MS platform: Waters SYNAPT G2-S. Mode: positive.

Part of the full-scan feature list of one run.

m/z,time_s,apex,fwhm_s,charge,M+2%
150.113,1404,2.2e2,4,-,-
205.162,1404,1.6e2,2,-,-
139.123,1405,2.1e2,3,-,-
175.626,1405,1.6e2,1,-,-
157.975,1405,2.3e2,1,-,-
448.254,1405,2.6e2,2,-,-
279.094,1406,1.9e2,4,-,-
240.232,1406,2.1e2,3,-,-
256.963,1407,1.4e2,1,-,-
345.285,1407,2.4e2,1,-,-
129.102,1408,1.5e2,1,-,-
205.164,1408,1.5e2,1,-,-
175.624,1408,1.4e2,2,-,-
180.978,1409,2.2e2,1,-,-
331.212,1409,1.6e2,2,-,-
345.281,1410,1.3e2,2,-,-
279.092,1410,2.1e2,2,-,-
59.061,1410,1.5e2,2,-,-
301.284,1410,1.7e2,2,-,-
171.148,1410,1.3e2,1,-,-
149.024,1411,1.9e2,2,-,-
343.296,1411,1.4e2,1,-,-
448.255,1411,1.7e2,2,-,-
187.125,1411,1.4e2,1,-,-
325.210,1412,1.8e2,1,-,-
129.102,1413,2.0e2,1,-,-
492.277,1413,2.0e2,4,-,-
345.283,1415,2.0e2,2,-,-
59.060,1415,1.5e2,3,-,-
331.214,1415,1.9e2,3,-,-
256.965,1416,2.1e2,3,-,-
187.126,1416,2.0e2,2,-,-
171.148,1416,2.1e2,4,-,-
448.254,1417,2.4e2,2,-,-
279.093,1417,2.0e2,6,-,-
205.163,1417,1.7e2,2,-,-
157.975,1417,2.1e2,1,-,-
558.327,1417,1.3e2,2,-,-
171.113,1417,2.7e2,3,-,-
331.210,1417,1.9e2,1,2,-
150.113,1418,2.3e2,1,-,-
149.024,1418,1.4e2,1,-,-
139.122,1418,2.6e2,2,-,-
157.973,1419,1.3e2,1,-,-
240.232,1419,1.8e2,4,-,-
513.312,1419,1.3e2,2,-,-
534.253,1419,1.8e2,2,-,-
171.150,1420,2.4e2,2,-,-
125.107,1420,1.6e2,1,-,-
448.254,1420,3.0e2,1,-,-
171.111,1420,2.1e2,1,-,-
156.077,1421,1.3e2,2,-,-
139.123,1421,2.4e2,3,-,-
477.264,1421,1.9e2,1,-,-
150.113,1422,1.6e2,2,-,-
256.963,1422,2.5e2,3,-,-
157.974,1423,1.7e2,4,-,-
446.272,1423,1.7e2,2,-,-
129.101,1423,1.5e2,2,-,-
230.249,1423,1.6e2,2,-,-
463.248,1423,1.6e2,1,-,-
446.262,1424,1.3e2,2,-,-
199.180,1424,1.5e2,6,-,-
102.968,1424,1.4e2,2,-,-
194.118,1424,1.9e2,1,-,-
492.276,1424,2.1e2,2,-,-
447.259,1425,2.3e2,2,-,-
150.111,1425,2.4e2,1,-,-
279.092,1425,2.0e2,3,-,-
331.214,1426,2.8e2,1,-,-
345.281,1426,1.3e2,2,-,-
240.231,1427,2.4e2,5,-,-
171.112,1429,1.7e2,7,-,-
262.981,1429,1.3e2,3,-,-
342.723,1429,1.9e2,2,-,-
125.106,1430,1.4e2,2,-,-
387.249,1430,1.5e2,1,-,-
124.025,1430,1.5e2,2,-,-
205.162,1430,1.3e2,3,-,-
446.267,1430,2.5e2,1,-,-
194.118,1430,1.5e2,3,-,-
171.149,1430,2.5e2,2,-,-
155.975,1430,1.9e2,1,-,-
448.254,1430,2.0e2,1,-,-
139.123,1431,3.0e2,2,-,-
104.993,1431,2.1e2,2,-,-
129.102,1431,2.0e2,4,-,-
170.128,1431,2.8e2,2,-,-
492.277,1432,2.8e2,1,-,-
157.976,1432,1.6e2,6,-,-
199.180,1432,1.4e2,2,-,-
155.975,1433,1.5e2,3,-,-
503.286,1433,1.5e2,2,-,-
279.091,1433,1.9e2,1,-,-
256.964,1433,1.4e2,1,-,-
153.138,1433,1.4e2,1,-,-
125.107,1434,2.4e2,2,-,-
229.049,1434,1.5e2,3,-,-
447.270,1435,1.4e2,3,-,-
240.232,1436,1.6e2,4,-,-
256.964,1436,1.7e2,4,-,-
331.213,1438,2.6e2,1,-,-
147.012,1438,2.0e2,1,-,-
139.123,1439,2.4e2,1,-,-
205.162,1439,1.9e2,4,-,-
149.023,1439,1.5e2,2,-,-
125.108,1439,1.3e2,1,-,-
492.280,1440,1.9e2,4,-,-
448.255,1440,1.5e2,3,-,-
331.213,1440,1.8e2,2,-,-
361.178,1440,1.5e2,3,-,-
157.974,1442,2.5e2,2,-,-
274.179,1442,1.3e2,3,-,-
153.139,1442,1.3e2,4,-,-
139.123,1442,1.9e2,3,-,-
150.112,1442,1.8e2,5,-,-
125.106,1443,1.5e2,4,-,-
199.179,1443,1.8e2,1,-,-
325.211,1443,1.7e2,2,-,-
194.119,1444,2.0e2,2,-,-
448.252,1444,2.7e2,6,-,-
333.148,1444,1.3e2,1,-,-
513.309,1445,1.4e2,3,-,-
150.112,1445,1.7e2,1,-,-
291.134,1446,2.0e2,2,-,-
157.974,1446,2.3e2,5,-,-
199.182,1446,1.4e2,3,-,-
344.280,1446,2.4e2,1,-,-
347.165,1446,1.7e2,2,-,-
256.963,1447,2.0e2,4,-,-
59.061,1447,1.9e2,3,-,-
187.126,1447,1.5e2,2,-,-
447.269,1448,1.4e2,3,-,-
139.122,1448,2.0e2,2,-,-
124.024,1448,1.6e2,2,-,-
240.231,1449,1.6e2,5,-,-
463.244,1449,1.6e2,2,-,-
170.128,1449,3.0e2,3,-,-
514.294,1449,1.7e2,1,-,-
325.212,1449,1.6e2,3,-,-
194.116,1449,2.1e2,2,-,-
447.269,1450,2.1e2,2,-,-
331.212,1450,2.0e2,2,-,-
150.113,1450,1.8e2,2,-,-
59.061,1450,1.3e2,3,-,-
175.626,1450,2.2e2,2,-,-
129.102,1450,1.8e2,2,-,-
301.284,1451,1.7e2,1,-,-
171.149,1451,2.4e2,4,-,-
104.071,1451,1.5e2,2,-,-
230.248,1451,1.3e2,3,-,-
492.278,1452,1.8e2,5,-,-
291.136,1452,2.9e2,5,-,-
446.261,1452,2.7e2,2,-,-
448.252,1452,1.9e2,1,-,-
345.282,1452,1.4e2,6,-,-
301.284,1452,1.8e2,3,-,-
279.092,1453,2.3e2,1,-,-
256.964,1453,1.3e2,3,-,-
187.126,1455,1.7e2,4,-,-
175.626,1456,1.6e2,3,-,-
157.974,1456,2.4e2,2,-,-
199.181,1456,2.0e2,1,-,-
421.234,1456,1.4e2,8,-,-
325.213,1457,1.9e2,2,-,-
155.974,1457,1.7e2,2,-,-
230.247,1457,1.4e2,4,-,-
331.213,1457,2.3e2,2,-,-
448.254,1458,2.2e2,2,-,-
491.269,1458,1.9e2,2,-,-
167.154,1458,2.9e2,1,-,-
279.093,1458,2.1e2,2,-,-
205.161,1458,1.6e2,2,-,-
129.102,1459,2.0e2,5,-,-
59.060,1459,1.7e2,3,-,-
301.286,1459,1.7e2,3,-,-
344.278,1459,2.9e2,3,-,-
514.291,1460,1.6e2,4,-,-
139.122,1460,2.8e2,1,-,-
514.295,1460,1.9e2,2,-,-
344.276,1461,1.9e2,1,-,-
157.975,1461,2.3e2,2,-,-
171.148,1461,2.2e2,1,-,-
199.182,1461,1.5e2,2,-,-
129.102,1462,2.3e2,1,-,-
171.112,1462,1.7e2,5,-,-
308.709,1462,1.5e2,1,-,-
325.211,1462,1.4e2,5,-,-
279.093,1462,2.2e2,1,-,-
301.282,1462,2.1e2,2,-,-
125.108,1463,1.3e2,2,-,-
240.231,1463,1.5e2,1,-,-
344.279,1463,2.9e2,3,-,-
129.102,1463,2.0e2,2,-,-
171.149,1464,2.7e2,1,-,-
448.258,1464,1.6e2,2,-,-
344.276,1464,2.1e2,3,-,-
256.964,1464,2.8e2,2,-,-
448.253,1464,2.0e2,1,-,-
194.117,1464,1.8e2,6,-,-
492.278,1464,1.7e2,4,-,-
283.174,1465,1.6e2,1,-,-
331.211,1466,2.1e2,1,2,-
558.323,1466,1.4e2,3,-,-
447.273,1466,1.4e2,4,-,-
129.102,1467,2.8e2,3,-,-
325.211,1468,1.6e2,6,-,-
171.113,1469,1.5e2,1,-,-
129.102,1469,2.1e2,1,-,-
240.231,1469,2.0e2,1,-,-
489.264,1469,1.3e2,1,-,-
513.308,1470,1.8e2,5,-,-
194.120,1470,1.9e2,2,-,-
229.052,1470,1.6e2,1,-,-
331.714,1470,1.6e2,2,-,-
124.024,1471,1.8e2,1,-,-
279.093,1471,1.7e2,3,-,-
155.974,1471,1.6e2,2,-,-
558.318,1471,1.4e2,2,-,-
342.720,1471,1.4e2,1,-,-
59.061,1472,2.1e2,3,-,-
139.123,1472,2.9e2,2,-,-
170.130,1473,2.7e2,1,-,-
187.127,1473,1.6e2,1,-,-
194.116,1474,2.7e2,1,-,-
171.149,1474,2.3e2,2,-,-
205.161,1474,1.6e2,2,-,-
256.963,1474,2.7e2,1,-,-
240.233,1474,1.7e2,2,-,-
199.180,1475,1.5e2,3,-,-
447.270,1475,1.4e2,3,-,-
171.113,1475,2.0e2,3,-,-
448.259,1476,2.0e2,1,-,-
558.320,1476,1.4e2,3,-,-
155.973,1476,1.3e2,4,-,-
167.154,1476,2.8e2,6,-,-
331.214,1477,2.1e2,2,-,-
150.112,1477,1.4e2,3,-,-
279.094,1478,1.6e2,3,-,-
167.154,1479,2.6e2,6,-,-
331.211,1479,2.1e2,1,-,-
446.274,1479,2.1e2,2,-,-
149.023,1479,1.4e2,2,-,-
477.259,1479,2.2e2,1,-,-
513.308,1479,1.3e2,9,-,-
194.118,1480,1.8e2,4,-,-
279.093,1480,2.2e2,3,-,-
139.123,1481,2.4e2,5,-,-
129.102,1481,1.8e2,9,-,-
147.010,1481,1.6e2,3,-,-
124.024,1482,1.4e2,4,-,-
301.284,1482,2.2e2,1,-,-
171.111,1483,1.3e2,2,-,-
492.281,1483,1.7e2,2,-,-
342.720,1484,1.5e2,2,-,-
240.232,1484,2.9e2,1,-,-
150.113,1484,2.2e2,1,-,-
448.255,1484,1.9e2,3,-,-
331.213,1485,1.8e2,3,-,-
194.116,1485,1.6e2,3,-,-
514.292,1485,1.4e2,1,-,-
448.255,1485,2.9e2,1,-,-
125.107,1485,1.6e2,2,-,-
279.095,1486,1.8e2,2,-,-
153.139,1487,1.3e2,2,-,-
59.061,1487,2.0e2,2,-,-
175.625,1488,2.0e2,1,-,-
98.961,1488,1.4e2,2,-,-
157.974,1488,2.2e2,1,-,-
446.272,1488,2.6e2,3,-,-
155.975,1488,1.6e2,2,-,-
150.113,1488,1.4e2,2,-,-
344.281,1489,3.0e2,1,-,-
256.964,1489,2.8e2,1,-,-
240.233,1489,2.1e2,2,-,-
149.023,1489,1.6e2,2,-,-
279.093,1489,1.3e2,1,-,-
513.311,1490,2.2e2,1,-,-
171.149,1490,2.5e2,3,-,-
229.050,1490,1.9e2,2,-,-
230.246,1490,1.7e2,3,-,-
331.716,1490,1.5e2,1,-,-
514.292,1491,1.9e2,2,-,-
180.976,1491,1.6e2,1,-,-
301.286,1491,2.0e2,2,-,-
325.211,1491,1.9e2,2,-,-
157.974,1492,2.0e2,2,-,-
558.323,1492,1.4e2,1,-,-
240.233,1492,2.7e2,4,-,-
331.213,1492,2.0e2,2,-,-
143.020,1492,1.4e2,1,-,-
129.102,1492,2.3e2,1,-,-
256.963,1493,1.9e2,2,-,-
256.965,1495,1.3e2,2,-,-
150.112,1496,1.6e2,4,-,-
448.254,1498,1.4e2,2,-,-
279.094,1498,1.9e2,3,-,-
279.090,1498,1.4e2,1,-,-
